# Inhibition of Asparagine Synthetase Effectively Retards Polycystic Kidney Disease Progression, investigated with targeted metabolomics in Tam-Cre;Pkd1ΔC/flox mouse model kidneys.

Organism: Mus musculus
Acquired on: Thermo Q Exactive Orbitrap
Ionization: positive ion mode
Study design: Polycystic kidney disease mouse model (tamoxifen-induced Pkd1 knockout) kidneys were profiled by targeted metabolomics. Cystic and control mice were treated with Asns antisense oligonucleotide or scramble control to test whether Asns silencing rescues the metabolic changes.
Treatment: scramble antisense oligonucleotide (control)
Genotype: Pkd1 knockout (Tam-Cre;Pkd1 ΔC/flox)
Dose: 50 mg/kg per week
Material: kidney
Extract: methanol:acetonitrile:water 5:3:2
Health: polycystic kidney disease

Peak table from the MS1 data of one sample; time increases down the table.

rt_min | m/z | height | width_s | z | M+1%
2.72 | 134.071 | 6.5e4 | 2 | - | -
2.72 | 112.063 | 6.4e4 | 4 | - | -
2.72 | 821.530 | 6.3e4 | 2 | - | -
2.72 | 119.082 | 6.1e4 | 4 | - | -
2.72 | 413.283 | 5.9e4 | 2 | - | -
2.72 | 845.529 | 5.9e4 | 8 | - | -
2.73 | 96.068 | 2.9e5 | 2 | - | -
2.73 | 135.079 | 1.6e5 | 3 | - | -
2.73 | 663.466 | 1.1e5 | 2 | - | -
2.73 | 795.574 | 6.1e4 | 38 | - | -
2.74 | 471.329 | 5.9e4 | 1 | - | -
2.74 | 614.484 | 7.2e5 | 2 | 1 | 35
2.74 | 216.151 | 1.1e5 | 2 | - | -
2.74 | 427.246 | 7.8e4 | 2 | - | -
2.74 | 180.096 | 7.0e4 | 3 | - | -
2.75 | 228.232 | 5.9e4 | 2 | - | -
2.75 | 619.439 | 1.8e5 | 3 | 1 | 38
2.75 | 427.303 | 6.4e4 | 1 | - | -
2.75 | 570.458 | 1.4e6 | 3 | 1 | 27
2.75 | 575.413 | 3.7e5 | 3 | 1 | 29
2.75 | 469.313 | 7.3e4 | 2 | - | -
2.75 | 591.387 | 6.8e4 | 3 | - | -
2.75 | 464.358 | 5.9e4 | 1 | - | -
2.76 | 111.020 | 8.8e5 | 16 | - | -
2.76 | 144.982 | 5.8e5 | 7 | - | -
2.76 | 300.290 | 1.3e5 | 2 | - | -
2.76 | 596.510 | 6.1e4 | 4 | - | -
2.76 | 817.559 | 8.3e4 | 26 | - | -
2.77 | 316.230 | 1.3e5 | 2 | - | -
2.78 | 487.361 | 1.6e6 | 3 | 1 | 27
2.78 | 531.387 | 7.2e5 | 3 | 1 | 26
2.78 | 775.547 | 2.4e5 | 21 | - | -
2.78 | 400.378 | 1.7e5 | 8 | 1 | 32
2.78 | 510.436 | 1.6e5 | 3 | - | -
2.78 | 725.557 | 1.5e5 | 12 | - | -
2.78 | 503.335 | 1.4e5 | 2 | - | -
2.78 | 547.361 | 1.2e5 | 3 | - | -
2.78 | 89.731 | 1.1e5 | 34 | - | -
2.78 | 844.526 | 8.7e4 | 15 | - | -
2.78 | 111.522 | 6.9e4 | 3 | - | -
2.78 | 368.425 | 8.4e4 | 29 | - | -
2.78 | 792.587 | 6.2e4 | 32 | - | -
2.79 | 123.079 | 8.2e5 | 3 | 1 | 6
2.79 | 100.063 | 2.8e5 | 2 | - | -
2.79 | 96.068 | 2.5e5 | 4 | - | -
2.79 | 421.352 | 1.6e5 | 3 | 1 | 37
2.79 | 121.064 | 1.5e5 | 3 | - | -
2.79 | 82.053 | 1.5e5 | 3 | - | -
2.79 | 135.079 | 1.5e5 | 2 | - | -
2.79 | 459.308 | 1.1e5 | 2 | - | -
2.79 | 552.484 | 6.3e4 | 4 | - | -
2.79 | 828.552 | 1.2e6 | 11 | - | -
2.79 | 87.092 | 1.1e6 | 4 | - | -
2.79 | 128.118 | 8.9e5 | 2 | - | -
2.79 | 377.326 | 6.7e5 | 3 | 1 | 23
2.79 | 111.092 | 6.5e5 | 5 | - | -
2.79 | 422.384 | 3.7e5 | 3 | 1 | 25
2.79 | 89.619 | 2.4e5 | 36 | - | -
2.79 | 131.082 | 2.2e5 | 4 | - | -
2.79 | 466.410 | 2.1e5 | 3 | - | -
2.79 | 754.537 | 1.2e5 | 7 | - | -
2.79 | 464.394 | 1.0e5 | 2 | - | -
2.79 | 812.558 | 8.8e4 | 2 | 1 | 56
2.79 | 239.149 | 8.7e4 | 3 | - | -
2.79 | 465.378 | 7.3e4 | 3 | - | -
2.79 | 489.367 | 7.1e4 | 2 | - | -
2.79 | 740.558 | 6.3e4 | 9 | - | -
2.79 | 707.542 | 6.3e4 | 30 | - | -
2.79 | 820.076 | 5.8e4 | 5 | - | -
2.79 | 420.332 | 1.0e6 | 2 | 1 | 23
2.79 | 448.363 | 1.4e5 | 2 | - | -
2.79 | 195.123 | 1.2e5 | 3 | - | -
2.79 | 446.348 | 1.1e5 | 2 | - | -
2.79 | 171.138 | 7.6e4 | 2 | - | -
2.79 | 403.305 | 7.4e4 | 2 | - | -
2.79 | 796.526 | 6.3e4 | 16 | - | -
2.79 | 415.282 | 6.2e4 | 3 | - | -
2.80 | 425.287 | 1.2e6 | 2 | 1 | 23
2.80 | 202.109 | 2.1e5 | 13 | - | -
2.80 | 72.044 | 1.2e5 | 4 | - | -
2.80 | 99.014 | 6.4e4 | 3 | - | -
2.80 | 333.300 | 2.3e5 | 4 | - | -
2.80 | 351.330 | 1.8e5 | 4 | - | -
2.80 | 378.358 | 1.7e5 | 4 | - | -
2.80 | 376.342 | 1.4e5 | 4 | - | -
2.80 | 326.305 | 5.9e4 | 2 | - | -
2.81 | 110.071 | 1.3e6 | 4 | 1 | 6
2.81 | 97.076 | 9.4e5 | 2 | - | -
2.81 | 101.035 | 7.2e5 | 4 | - | -
2.81 | 115.050 | 2.8e5 | 4 | - | -
2.81 | 311.256 | 9.4e4 | 4 | - | -
2.81 | 342.278 | 7.8e4 | 25 | - | -
2.81 | 101.071 | 9.6e5 | 6 | - | -
2.81 | 76.039 | 2.3e5 | 3 | - | -
2.81 | 68.049 | 9.8e4 | 3 | - | -
2.82 | 806.062 | 9.7e4 | 17 | - | -
2.82 | 838.573 | 8.1e4 | 2 | - | -
2.83 | 355.282 | 1.0e6 | 4 | 1 | 18
2.83 | 342.246 | 8.5e4 | 2 | - | -
2.83 | 350.326 | 8.8e5 | 4 | - | -
2.83 | 559.131 | 7.9e4 | 2 | - | -
2.83 | 111.522 | 7.8e4 | 4 | - | -
2.84 | 554.176 | 2.9e5 | 2 | 1 | 46
2.84 | 371.101 | 9.5e4 | 2 | - | -
2.84 | 450.379 | 3.5e5 | 2 | 1 | 27
2.84 | 401.283 | 2.1e5 | 2 | 1 | 22
2.87 | 255.211 | 7.9e4 | 2 | - | -
2.87 | 269.226 | 5.3e5 | 2 | 1 | 26
2.87 | 286.229 | 5.1e5 | 2 | 1 | 20
2.87 | 141.085 | 1.3e5 | 2 | - | -
2.87 | 117.066 | 1.2e5 | 2 | - | -
2.87 | 819.069 | 6.7e4 | 24 | - | -
2.88 | 87.092 | 1.2e6 | 2 | 1 | 5
2.88 | 126.103 | 7.9e5 | 7 | - | -
2.88 | 102.092 | 1.2e5 | 40 | - | -
2.89 | 144.982 | 6.0e5 | 5 | - | -
2.89 | 769.558 | 4.7e5 | 36 | - | -
2.89 | 176.120 | 6.8e4 | 2 | - | -
2.89 | 111.522 | 6.2e4 | 2 | - | -
2.90 | 99.014 | 6.9e4 | 3 | - | -
2.90 | 368.262 | 1.2e5 | 2 | - | -
2.90 | 411.740 | 6.1e4 | 15 | - | -
2.91 | 462.298 | 1.1e5 | 4 | - | -
2.91 | 87.064 | 1.0e5 | 39 | - | -
2.91 | 778.575 | 9.0e4 | 20 | - | -
2.92 | 628.500 | 1.0e5 | 4 | 1 | 45
2.92 | 98.512 | 7.8e5 | 1 | - | -
2.92 | 232.182 | 1.0e5 | 2 | - | -
2.93 | 123.079 | 8.3e5 | 4 | - | -
2.93 | 454.293 | 8.2e4 | 5 | - | -
2.93 | 584.473 | 2.0e5 | 4 | 1 | 36
2.93 | 589.429 | 5.9e4 | 4 | - | -
2.94 | 97.076 | 9.0e5 | 4 | - | -
2.94 | 108.068 | 1.4e5 | 6 | - | -
2.94 | 817.053 | 6.6e4 | 9 | - | -
2.94 | 98.512 | 7.1e5 | 2 | - | -
2.94 | 256.263 | 2.2e5 | 2 | 1 | 18
2.94 | 545.403 | 1.5e5 | 3 | - | -
2.95 | 87.092 | 1.4e6 | 2 | - | -
2.95 | 128.118 | 1.2e6 | 4 | - | -
2.95 | 101.071 | 8.3e5 | 9 | 1 | 4
2.95 | 112.087 | 5.2e5 | 4 | 1 | 6
2.95 | 151.098 | 3.7e5 | 5 | - | -
2.95 | 70.065 | 3.2e5 | 3 | - | -
2.95 | 225.098 | 6.7e4 | 4 | - | -
2.96 | 496.421 | 1.0e6 | 4 | 1 | 23
2.96 | 540.447 | 5.8e5 | 4 | 1 | 37
2.96 | 501.376 | 4.5e5 | 4 | 1 | 30
2.96 | 546.406 | 6.6e4 | 3 | - | -
2.97 | 457.350 | 9.2e5 | 4 | 1 | 24
2.97 | 452.395 | 9.2e5 | 4 | 1 | 27
2.97 | 282.279 | 2.2e5 | 2 | - | -
2.97 | 770.561 | 1.2e5 | 23 | - | -
2.97 | 480.426 | 8.1e4 | 2 | - | -
2.98 | 111.522 | 6.5e4 | 2 | - | -
2.98 | 408.368 | 1.0e6 | 4 | 1 | 21
2.98 | 97.076 | 9.8e5 | 4 | - | -
2.98 | 413.324 | 6.3e5 | 4 | 1 | 26
2.98 | 111.020 | 6.2e5 | 1 | - | -
2.98 | 436.400 | 1.2e5 | 4 | 1 | 28
2.98 | 672.526 | 1.0e5 | 2 | - | -
2.99 | 768.554 | 9.9e5 | 29 | - | -
2.99 | 391.342 | 2.2e5 | 4 | - | -
2.99 | 364.342 | 5.0e5 | 3 | 1 | 21
2.99 | 369.298 | 4.9e5 | 4 | 1 | 24
2.99 | 347.316 | 9.3e4 | 4 | 1 | 30
2.99 | 392.373 | 7.9e4 | 4 | 1 | 32
3.00 | 628.500 | 1.4e5 | 2 | 1 | 44
3.00 | 111.522 | 6.2e4 | 4 | - | -
3.01 | 640.195 | 2.1e5 | 7 | 1 | 53
3.01 | 170.093 | 1.2e5 | 2 | - | -
3.01 | 390.358 | 7.5e4 | 4 | - | -
3.01 | 330.246 | 9.4e5 | 2 | 1 | 20
3.01 | 584.473 | 2.2e5 | 2 | - | -
3.02 | 144.982 | 6.1e5 | 9 | 1 | 5
3.02 | 785.579 | 1.1e5 | 32 | - | -
3.02 | 818.062 | 7.5e4 | 15 | - | -
3.02 | 87.092 | 1.4e6 | 1 | - | -
3.02 | 110.071 | 1.2e6 | 3 | 1 | 6
3.02 | 128.118 | 1.1e6 | 1 | 1 | 7
3.02 | 126.103 | 8.7e5 | 9 | - | -
3.02 | 111.092 | 7.4e5 | 3 | 1 | 9
3.02 | 112.087 | 5.7e5 | 1 | - | -
3.02 | 114.074 | 3.4e5 | 3 | - | -
3.02 | 113.107 | 2.8e5 | 2 | - | -
3.02 | 109.076 | 1.9e5 | 3 | - | -
3.02 | 101.108 | 1.5e5 | 7 | - | -
3.02 | 125.107 | 1.4e5 | 1 | - | -
3.02 | 114.103 | 1.2e5 | 2 | - | -
3.02 | 104.107 | 1.1e5 | 2 | - | -
3.02 | 142.134 | 8.9e4 | 6 | - | -
3.02 | 102.055 | 8.1e4 | 1 | - | -
3.02 | 196.156 | 6.7e4 | 4 | - | -
3.03 | 95.061 | 5.4e5 | 3 | - | -
3.03 | 122.071 | 5.4e5 | 3 | 1 | 7
3.03 | 98.071 | 3.4e5 | 3 | - | -
3.03 | 149.082 | 3.3e5 | 3 | 1 | 10
3.03 | 136.087 | 3.2e5 | 3 | - | -
3.03 | 138.103 | 2.6e5 | 4 | - | -
3.03 | 100.040 | 2.0e5 | 3 | - | -
